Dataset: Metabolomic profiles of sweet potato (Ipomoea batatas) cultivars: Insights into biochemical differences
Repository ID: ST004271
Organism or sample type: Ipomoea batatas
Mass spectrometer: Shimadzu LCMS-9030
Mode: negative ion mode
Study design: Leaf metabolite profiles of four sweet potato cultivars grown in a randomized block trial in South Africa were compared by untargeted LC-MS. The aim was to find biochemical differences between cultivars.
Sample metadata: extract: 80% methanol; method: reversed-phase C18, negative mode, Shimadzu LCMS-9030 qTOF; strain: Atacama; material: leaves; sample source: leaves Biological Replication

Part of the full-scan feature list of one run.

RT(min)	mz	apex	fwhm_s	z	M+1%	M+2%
6.64	809.5430	2.1e3	5	-	-	-
6.64	628.3031	1.4e3	14	-	-	-
6.65	559.6211	4.3e3	5	3	102	-
6.65	562.5373	1.5e3	1	-	-	-
6.65	557.3024	1.2e3	2	-	-	-
6.65	599.2179	1.2e3	14	-	-	-
6.65	559.8991	4.0e3	2	-	-	-
6.65	277.1547	3.8e3	3	-	-	-
6.65	249.1497	2.7e3	6	1	25	-
6.65	560.8700	2.5e3	5	-	-	-
6.65	559.1874	2.4e3	1	3	108	-
6.65	569.2282	1.2e3	14	-	-	-
6.65	612.2937	1.9e3	6	-	-	-
6.65	559.7592	1.9e3	2	-	-	-
6.65	643.2653	1.7e3	7	-	-	-
6.66	117.9281	2.1e3	22	-	-	-
6.66	555.2944	1.3e3	4	-	-	-
6.66	555.5574	1.1e3	3	-	-	-
6.67	561.1991	1.2e3	5	-	-	-
6.67	561.8964	2.3e3	5	-	-	-
6.68	560.3886	1.5e3	2	-	-	-
6.68	112.9852	1.3e3	27	-	-	-
6.70	560.8926	3.4e3	5	-	-	-
6.70	559.7447	2.0e3	5	-	-	-
6.71	559.8988	2.2e3	1	-	-	-
6.71	295.2280	1.9e3	12	-	-	-
6.73	564.2571	1.9e3	7	1	43	-
6.74	325.2177	2.1e3	6	-	-	-
6.74	643.2545	1.6e3	2	-	-	-
6.74	293.2123	1.6e3	6	-	-	-
6.74	560.8669	1.3e3	2	-	-	-
6.74	612.3010	1.1e3	3	-	-	-
6.75	560.0211	1.2e3	2	-	-	-
6.75	990.5958	1.4e3	3	-	-	-
6.76	993.5976	1.5e3	4	1	49	-
6.76	783.3351	1.5e3	6	-	-	-
6.76	755.3037	1.1e3	5	-	-	-
6.77	787.3317	2.2e3	4	-	-	-
6.78	576.2044	4.9e3	5	1	42	-
6.78	951.4955	1.2e3	3	-	-	-
6.78	534.2387	1.1e3	5	-	-	-
6.78	691.3519	5.0e3	6	1	38	-
6.78	690.3570	4.6e3	6	-	-	-
6.78	702.3907	1.9e3	6	-	-	-
6.78	753.3020	1.7e3	5	1	45	-
6.79	773.3161	1.3e3	7	-	-	-
6.79	612.2523	1.4e3	3	-	-	-
6.79	630.2297	4.2e3	7	-	-	-
6.80	669.2212	1.6e3	6	1	63	-
6.80	407.2893	1.1e3	6	-	-	-
6.80	587.2620	2.4e3	6	1	46	-
6.80	683.2346	1.9e3	6	1	48	-
6.80	599.2962	1.3e3	5	-	-	-
6.80	632.2406	1.1e3	3	-	-	-
6.81	733.2639	1.2e3	6	-	-	-
6.82	665.2773	2.5e3	6	1	40	-
6.82	598.2943	4.7e3	6	-	-	-
6.83	612.3218	1.1e3	5	-	-	-
6.83	561.9083	1.1e3	3	-	-	-
6.83	749.3939	2.8e3	6	-	-	-
6.84	279.1661	1.7e3	3	-	-	-
6.84	782.4748	1.4e3	4	1	36	-
6.84	661.3821	1.2e3	9	-	-	-
6.84	279.2329	3.5e3	6	-	-	-
6.84	615.2479	3.1e3	6	-	-	-
6.84	562.9129	1.6e3	1	-	-	-
6.85	578.3193	1.9e3	7	1	41	-
6.85	611.3212	2.4e3	6	-	-	-
6.85	781.4796	2.0e3	5	-	-	-
6.85	750.3989	1.3e3	6	-	-	-
6.85	563.0526	1.2e3	2	-	-	-
6.86	520.2594	2.7e3	7	-	-	-
6.86	540.2356	2.7e3	7	-	-	-
6.86	333.1360	1.9e3	8	-	-	-
6.86	633.2600	1.6e3	5	-	-	-
6.86	279.1698	1.6e3	1	-	-	-
6.86	616.2507	1.4e3	5	-	-	-
6.86	465.2633	1.4e3	9	-	-	-
6.86	562.2630	1.2e3	1	-	-	-
6.86	297.2438	2.5e3	9	-	-	-
6.86	613.3016	1.3e3	4	-	-	-
6.87	243.9870	1.3e3	8	-	-	-
6.87	617.2493	1.2e3	5	-	-	-
6.87	572.2978	2.0e3	6	1	48	-
6.87	576.3318	1.9e3	6	1	44	-
6.87	604.2354	1.9e3	7	-	-	-
6.88	919.5336	1.5e3	9	1	61	-
6.88	367.2470	1.1e3	6	-	-	-
6.88	755.3088	1.1e3	3	-	-	-
6.89	451.1802	1.4e3	6	-	-	-
6.89	749.3812	2.2e3	3	1	39	-
6.90	576.2051	4.8e3	6	1	39	-
6.90	544.2670	4.8e3	6	1	34	-
6.90	300.2628	2.2e3	8	-	-	-
6.90	355.1952	1.1e3	6	-	-	-
6.91	398.2638	2.0e3	5	-	-	-
6.91	783.3347	1.1e3	3	-	-	-
6.93	798.3324	1.1e3	6	-	-	-
6.94	995.6130	2.7e3	4	1	55	-
6.94	614.3236	1.4e3	6	-	-	-
